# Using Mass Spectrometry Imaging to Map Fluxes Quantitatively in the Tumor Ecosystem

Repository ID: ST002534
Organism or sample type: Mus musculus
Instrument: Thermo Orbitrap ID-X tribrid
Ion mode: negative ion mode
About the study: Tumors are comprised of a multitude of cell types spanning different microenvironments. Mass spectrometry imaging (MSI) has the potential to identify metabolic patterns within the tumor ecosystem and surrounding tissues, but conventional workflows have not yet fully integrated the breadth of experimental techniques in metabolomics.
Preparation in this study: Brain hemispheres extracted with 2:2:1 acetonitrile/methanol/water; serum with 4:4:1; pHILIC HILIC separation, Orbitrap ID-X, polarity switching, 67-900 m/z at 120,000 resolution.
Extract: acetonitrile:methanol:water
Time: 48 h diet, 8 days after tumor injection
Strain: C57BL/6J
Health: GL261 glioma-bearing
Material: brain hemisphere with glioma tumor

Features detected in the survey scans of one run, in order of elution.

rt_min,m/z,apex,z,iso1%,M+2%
3.04,93.009,2.2e3,-,-,-
3.04,164.058,2.0e3,-,-,-
3.04,338.896,1.8e3,-,-,-
3.04,794.549,1.6e3,-,-,-
3.04,130.039,1.5e3,-,-,-
3.07,171.066,1.4e4,1,5,-
3.07,121.029,6.3e3,-,-,-
3.07,79.030,3.2e3,-,-,-
3.07,73.029,2.8e3,-,-,-
3.07,72.993,2.2e3,-,-,-
3.10,243.058,9.5e3,-,-,-
3.10,127.076,6.2e3,-,-,-
3.10,243.056,3.3e3,-,-,-
3.10,99.045,3.0e3,-,-,-
3.13,143.035,1.6e4,-,-,-
3.13,372.104,1.3e4,1,15,-
3.13,110.025,8.1e3,1,12,-
3.13,159.010,6.0e3,-,-,-
3.13,173.046,3.0e3,-,-,-
3.13,435.126,1.4e3,-,-,-
3.17,131.035,9.1e3,-,-,-
3.17,265.045,7.0e3,-,-,-
3.17,279.039,5.8e3,-,-,-
3.17,189.077,5.5e3,-,-,-
3.17,88.040,5.2e3,-,-,-
3.17,502.993,4.9e3,-,-,-
3.17,82.030,3.6e3,-,-,-
3.17,454.152,3.5e3,-,-,-
3.17,303.084,3.1e3,-,-,-
3.17,152.035,2.8e3,-,-,-
3.17,509.112,2.6e3,-,-,-
3.17,303.029,2.6e3,-,-,-
3.17,112.017,2.4e3,-,-,-
3.17,226.997,1.8e3,-,-,-
3.17,342.988,1.8e3,-,-,-
3.17,360.998,1.8e3,-,-,-
3.20,487.134,2.2e4,1,36,7
3.20,289.068,1.4e4,1,9,-
3.20,381.007,6.6e3,-,-,-
3.20,173.494,6.1e3,-,-,-
3.20,424.018,4.2e3,-,-,-
3.20,200.056,3.7e3,-,-,-
3.20,417.078,3.6e3,-,-,-
3.20,123.902,3.6e3,-,-,-
3.20,443.077,3.1e3,-,-,-
3.20,488.132,2.8e3,-,-,-
3.20,190.036,2.7e3,-,-,-
3.20,281.036,2.1e3,-,-,-
3.20,341.039,1.5e3,-,-,-
3.20,68.996,1.5e3,-,-,-
3.23,159.011,2.0e4,-,-,-
3.23,425.014,1.4e4,1,18,-
3.23,157.013,1.4e4,-,-,-
3.23,390.115,1.4e4,-,-,-
3.23,495.119,1.2e4,-,-,-
3.23,146.044,8.2e3,-,-,-
3.23,72.993,7.5e3,-,-,-
3.23,327.064,4.7e3,-,-,-
3.23,98.025,4.4e3,-,-,-
3.23,415.137,4.3e3,-,-,-
3.23,417.080,4.1e3,-,-,-
3.23,253.050,3.4e3,-,-,-
3.23,494.123,3.3e3,-,-,-
3.23,83.014,3.2e3,-,-,-
3.23,135.027,3.2e3,-,-,-
3.23,102.056,3.1e3,-,-,-
3.23,140.035,2.8e3,-,-,-
3.23,319.079,2.2e3,-,-,-
3.23,122.025,2.1e3,-,-,-
3.23,669.087,2.1e3,-,-,-
3.23,101.005,1.7e3,-,-,-
3.23,322.114,1.6e3,-,-,-
3.23,669.080,1.6e3,-,-,-
3.23,137.024,1.5e3,-,-,-
3.23,178.982,1.4e3,-,-,-
3.26,112.985,2.9e4,1,3,-
3.26,379.101,2.5e4,1,13,-
3.26,80.916,1.2e4,-,-,-
3.26,390.117,1.2e4,-,-,-
3.26,189.040,1.2e4,-,-,-
3.26,256.960,1.0e4,-,-,-
3.26,136.028,8.5e3,-,-,-
3.26,172.070,8.2e3,-,-,-
3.26,401.083,7.6e3,1,11,-
3.26,93.019,3.9e3,-,-,-
3.26,461.154,3.9e3,-,-,-
3.26,154.999,3.8e3,-,-,-
3.26,158.014,3.7e3,-,-,-
3.26,74.025,2.9e3,-,-,-
3.26,274.971,2.8e3,-,-,-
3.26,494.119,2.6e3,-,-,-
3.26,255.964,2.5e3,-,-,-
3.26,338.073,2.4e3,-,-,-
3.26,325.184,2.4e3,-,-,-
3.26,503.991,1.9e3,-,-,-
3.26,435.088,1.7e3,-,-,-
3.26,167.035,1.5e3,-,-,-
3.29,78.918,2.9e4,-,-,-
3.29,187.072,1.6e4,-,-,-
3.29,142.917,9.6e3,-,-,-
3.29,147.030,8.7e3,-,-,-
3.29,165.019,4.5e3,-,-,-
3.29,73.029,4.3e3,-,-,-
3.29,346.119,4.3e3,-,-,-
3.29,102.020,4.2e3,-,-,-
3.29,245.078,3.5e3,-,-,-
3.29,225.055,3.2e3,-,-,-
3.29,116.934,2.1e3,-,-,-
3.29,431.142,2.1e3,-,-,-
3.29,562.958,1.9e3,-,-,-
3.32,293.052,1.3e4,1,7,-
3.32,195.045,5.2e3,-,-,-
3.32,134.023,2.2e3,-,-,-
3.32,133.016,1.8e3,-,-,-
3.32,159.077,1.6e3,-,-,-
3.35,178.844,3.5e3,-,-,-
3.35,222.765,1.6e3,-,-,-
3.35,244.094,1.6e3,-,-,-
3.35,216.955,1.4e3,-,-,-
3.38,157.013,1.7e4,-,-,-
3.38,142.917,1.6e4,-,-,-
3.38,140.919,1.5e4,-,-,-
3.38,102.020,8.8e3,-,-,-
3.38,254.934,5.9e3,-,-,-
3.38,252.936,5.2e3,-,-,-
3.38,330.862,4.1e3,-,-,-
3.38,180.842,3.9e3,-,-,-
3.38,332.860,3.8e3,-,-,-
3.38,167.852,3.3e3,-,-,-
3.38,163.061,3.2e3,-,-,-
3.38,214.958,1.8e3,-,-,-
3.41,254.882,1.0e4,-,-,-
3.41,193.072,7.3e3,-,-,-
3.41,90.028,6.4e3,-,-,-
3.41,190.036,5.0e3,-,-,-
3.41,169.850,4.0e3,-,-,-
3.41,300.040,3.0e3,-,-,-
3.41,271.960,2.0e3,-,-,-
3.41,269.962,1.9e3,-,-,-
3.41,127.051,1.8e3,-,-,-
3.45,77.970,1.1e4,-,-,-
3.45,252.884,1.0e4,-,-,-
3.45,101.061,4.8e3,-,-,-
3.45,143.108,3.1e3,-,-,-
3.45,117.019,2.8e3,-,-,-
3.45,344.035,1.6e3,-,-,-
3.45,296.100,1.4e3,-,-,-
3.48,173.009,1.0e4,-,-,-
3.48,87.009,6.8e3,-,-,-
3.48,130.931,6.2e3,-,-,-
3.48,121.029,5.8e3,-,-,-
3.48,254.698,3.8e3,3,32,-
3.48,161.045,2.9e3,-,-,-
3.48,91.040,2.5e3,-,-,-
3.48,135.066,2.4e3,-,-,-
3.48,192.034,2.2e3,-,-,-
3.48,731.698,2.1e3,3,104,-
3.48,80.965,2.1e3,-,-,-
3.51,93.001,2.6e4,-,-,-
3.51,99.009,2.2e4,-,-,-
3.51,126.905,2.2e4,-,-,-
3.51,193.072,2.1e4,1,8,-
3.51,111.009,1.9e4,-,-,-
3.51,145.014,6.0e3,-,-,-
3.51,88.040,5.9e3,-,-,-
3.51,155.002,5.8e3,-,-,-
3.51,93.019,4.3e3,-,-,-
3.51,178.051,3.1e3,-,-,-
3.51,115.040,2.6e3,-,-,-
3.51,100.986,2.4e3,-,-,-
3.51,219.051,2.3e3,-,-,-
3.51,145.062,2.0e3,-,-,-
3.51,709.347,1.9e3,-,-,-
3.51,253.093,1.8e3,-,-,-
3.54,96.977,2.5e4,-,-,-
3.54,91.021,2.3e4,-,-,-
3.54,722.353,6.4e3,3,132,-
3.54,147.045,5.1e3,-,-,-
3.54,83.014,4.7e3,-,-,-
3.54,522.739,4.2e3,-,-,-
3.54,723.017,3.9e3,3,76,-
3.54,239.077,2.8e3,-,-,-
3.54,121.041,2.6e3,-,-,-
3.54,508.220,2.5e3,-,-,-
3.57,116.927,7.8e3,-,-,-
3.57,255.229,6.1e3,-,-,-
3.57,171.139,3.6e3,-,-,-
3.57,337.898,3.5e3,-,-,-
3.57,101.023,3.3e3,-,-,-
3.57,168.050,3.0e3,-,-,-
3.57,347.822,2.1e3,3,60,-
3.57,723.692,2.1e3,-,-,-
3.57,731.690,2.0e3,3,106,-
3.57,110.025,1.6e3,-,-,-
3.57,236.000,1.6e3,-,-,-
3.57,515.680,1.5e3,-,-,-
3.61,112.986,2.7e4,-,-,-
3.61,236.005,2.4e4,1,7,-
3.61,235.954,1.2e4,-,-,-
3.61,130.931,6.7e3,-,-,-
3.61,94.983,5.7e3,-,-,-
3.61,155.947,4.2e3,-,-,-
3.61,396.865,4.0e3,1,36,-
3.61,185.022,3.9e3,-,-,-
3.61,233.030,3.6e3,-,-,-
3.61,275.935,2.7e3,-,-,-
3.61,129.056,2.3e3,-,-,-
3.61,475.843,2.1e3,-,-,-
3.61,94.985,2.1e3,-,-,-
3.61,294.179,1.9e3,-,-,-
3.61,501.664,1.7e3,-,-,-
3.61,105.936,1.4e3,-,-,-
3.64,173.009,2.0e4,-,-,-
3.64,147.045,1.4e4,1,11,63
3.64,147.030,1.2e4,-,-,-
3.64,338.037,7.4e3,-,-,-
3.64,96.985,5.0e3,-,-,-
3.64,99.020,3.9e3,-,-,-
3.64,482.254,3.4e3,2,75,-
3.64,142.998,3.2e3,-,-,-
3.64,203.067,2.8e3,-,-,-
3.64,313.931,2.2e3,-,-,-
3.64,663.569,1.6e3,-,-,-
3.64,330.997,1.5e3,-,-,-
3.64,283.069,1.5e3,-,-,-
3.67,87.004,3.0e3,-,-,-
3.67,356.099,2.0e3,-,-,-
3.70,78.959,1.9e4,-,-,-
3.70,190.036,8.0e3,-,-,-
3.70,254.011,7.1e3,-,-,-
3.70,87.009,7.0e3,-,-,-
3.70,722.689,5.8e3,-,-,-
3.70,114.936,4.4e3,-,-,-
3.70,194.903,4.2e3,-,-,-
3.70,96.970,3.4e3,-,-,-
3.70,155.046,3.0e3,-,-,-
3.70,508.222,2.8e3,2,58,-
3.70,157.025,2.8e3,-,-,-
3.70,192.911,2.5e3,-,-,-
3.70,254.009,2.4e3,-,-,-
3.70,518.850,2.0e3,-,-,-
3.70,468.239,1.8e3,-,-,-
3.70,277.931,1.8e3,-,-,-
3.70,413.880,1.7e3,-,-,-
3.70,473.847,1.7e3,-,-,-
3.70,95.025,1.6e3,-,-,-
3.73,173.009,2.1e4,-,-,-
3.73,272.883,1.5e4,-,-,-
3.73,336.899,1.4e4,-,-,-
3.73,129.018,1.1e4,-,-,-
3.73,293.176,1.1e4,-,-,-
3.73,276.932,1.1e4,-,-,-
3.73,632.173,9.3e3,-,-,-
3.73,117.929,6.5e3,-,-,-
3.73,140.986,6.5e3,-,-,-
3.73,414.876,6.2e3,1,32,-
3.73,474.843,6.0e3,1,32,26
3.73,522.238,5.6e3,1,31,-
3.73,372.970,5.5e3,-,-,-
3.73,194.940,4.7e3,-,-,-
3.73,142.998,4.2e3,-,-,-
3.73,173.957,4.0e3,-,-,-
3.73,253.032,3.9e3,-,-,-
3.73,335.902,3.7e3,-,-,-
3.73,155.947,3.7e3,-,-,-
3.73,292.892,3.4e3,-,-,-
3.73,310.902,2.9e3,-,-,-
3.73,350.860,2.6e3,-,-,-
3.73,174.955,2.4e3,-,-,-
3.73,521.731,2.4e3,-,-,-
3.73,156.944,2.4e3,-,-,-
3.73,176.929,2.3e3,-,-,-
3.73,482.758,2.3e3,2,31,-
3.73,354.960,2.3e3,-,-,-
3.73,338.895,2.2e3,-,-,-
3.73,105.044,2.2e3,-,-,-
3.73,115.076,2.1e3,-,-,-
3.73,450.949,2.0e3,-,-,-
3.73,93.973,2.0e3,-,-,-
3.73,820.566,1.9e3,-,-,-
3.73,546.937,1.9e3,-,-,-
3.73,371.974,1.7e3,-,-,-
3.73,96.009,1.6e3,-,-,-
3.73,328.964,1.5e3,-,-,-
3.73,370.868,1.4e3,-,-,-
3.76,152.995,8.6e3,-,-,-
3.76,105.019,8.4e3,-,-,-
3.76,102.020,5.4e3,-,-,-
3.76,273.883,3.0e3,-,-,-
3.76,226.083,2.6e3,-,-,-
3.76,118.927,2.3e3,-,-,-
3.76,294.994,2.1e3,-,-,-
3.76,347.025,1.8e3,-,-,-
3.76,238.128,1.7e3,-,-,-
3.80,195.906,7.2e3,1,15,-
3.80,123.902,6.5e3,-,-,-
3.80,78.967,6.5e3,-,-,-
3.80,94.983,5.7e3,-,-,-
3.80,90.028,5.5e3,-,-,-
3.80,132.929,3.5e3,-,-,-
3.80,100.986,3.4e3,-,-,-
3.80,134.973,1.9e3,-,-,-
3.80,100.926,1.8e3,-,-,-
3.83,78.959,2.6e4,-,-,-
3.83,96.977,2.4e4,-,-,-
3.83,145.014,2.3e4,-,-,-
3.83,99.926,1.4e4,-,-,-
3.83,108.020,7.8e3,-,-,-
3.83,169.098,4.1e3,-,-,-
3.83,179.056,2.4e3,-,-,-
3.83,137.036,2.2e3,-,-,-
3.83,191.056,1.8e3,-,-,-
3.83,89.941,1.6e3,-,-,-
3.83,86.025,1.4e3,-,-,-
3.86,126.905,2.3e4,-,-,-
3.86,130.087,1.0e4,-,-,-
3.86,92.022,7.1e3,-,-,-
3.86,155.002,6.6e3,-,-,-
3.86,134.047,5.6e3,-,-,-
3.86,152.023,3.7e3,-,-,-
3.86,383.047,3.1e3,-,-,-
3.86,87.045,3.0e3,-,-,-
3.86,722.683,2.5e3,-,-,-
3.86,74.025,2.5e3,-,-,-
3.86,87.003,2.4e3,-,-,-
3.86,125.899,2.2e3,-,-,-
3.86,365.036,2.2e3,-,-,-
3.86,80.965,1.9e3,-,-,-
3.86,719.032,1.9e3,-,-,-
3.86,84.009,1.6e3,-,-,-
3.89,116.071,4.6e3,-,-,-
3.89,372.971,4.6e3,-,-,-
3.89,345.023,3.5e3,-,-,-
3.89,135.894,3.0e3,-,-,-
3.89,707.677,2.8e3,3,131,-
3.89,325.043,2.3e3,-,-,-
3.89,227.165,1.5e3,-,-,-
3.92,208.986,1.5e4,-,-,-
3.92,129.018,1.2e4,-,-,-
3.92,632.173,9.4e3,1,36,-
3.92,151.023,8.9e3,-,-,-
3.92,717.695,8.5e3,3,98,-
3.92,134.892,6.3e3,-,-,-
3.92,95.979,5.6e3,-,-,-
3.92,78.958,4.2e3,-,-,-
3.92,255.229,3.8e3,-,-,-
3.92,191.017,3.8e3,-,-,-
3.92,112.984,3.0e3,-,-,-
3.92,126.904,2.7e3,-,-,-
3.92,78.744,2.6e3,-,-,-
3.92,710.020,2.4e3,-,-,-
3.92,250.952,2.4e3,-,-,-
3.92,78.706,2.4e3,-,-,-
3.92,78.743,1.8e3,-,-,-
3.92,305.030,1.8e3,-,-,-
3.92,714.349,1.6e3,-,-,-
3.92,78.706,1.5e3,-,-,-
3.95,108.020,2.2e4,1,5,-
3.95,152.023,5.5e3,-,-,-
3.95,303.060,1.9e3,-,-,-
3.95,144.975,1.7e3,-,-,-
3.95,625.040,1.6e3,-,-,-
3.99,214.022,8.1e3,-,-,-
3.99,132.868,4.4e3,-,-,-
3.99,713.679,2.9e3,3,70,-
3.99,187.097,2.0e3,-,-,-
3.99,179.056,2.0e3,-,-,-
3.99,126.031,1.9e3,-,-,-
3.99,342.567,1.7e3,-,-,-
4.02,116.072,9.5e3,-,-,-
4.02,187.003,4.0e3,-,-,-
4.02,127.897,2.0e3,-,-,-
4.05,96.970,1.7e4,-,-,-
4.05,131.090,1.3e4,1,8,-
4.05,162.077,2.8e3,-,-,-
4.05,124.988,2.1e3,-,-,-
4.05,154.045,2.0e3,-,-,-
4.08,135.895,1.9e4,-,-,-
4.08,98.967,8.1e3,-,-,-
4.08,132.900,7.7e3,-,-,-
4.08,88.040,7.0e3,-,-,-
4.08,152.048,6.5e3,-,-,-
4.08,228.988,4.2e3,-,-,-
4.08,165.040,2.4e3,-,-,-
4.08,707.680,2.3e3,-,-,-
4.11,105.019,2.2e4,-,-,-
4.11,228.990,1.3e4,-,-,-
4.11,158.119,8.2e3,-,-,-
4.11,125.900,8.1e3,-,-,-
4.11,350.109,4.4e3,-,-,-
4.11,267.062,4.4e3,-,-,-
4.11,202.109,3.8e3,-,-,-
4.11,134.074,3.7e3,-,-,-
4.11,94.925,3.1e3,-,-,-
4.11,160.098,2.6e3,-,-,-
4.11,718.023,2.5e3,3,73,-
4.11,136.071,1.9e3,-,-,-
4.11,189.000,1.4e3,-,-,-
4.14,535.155,1.8e4,1,15,-
4.14,506.165,1.0e4,-,-,-
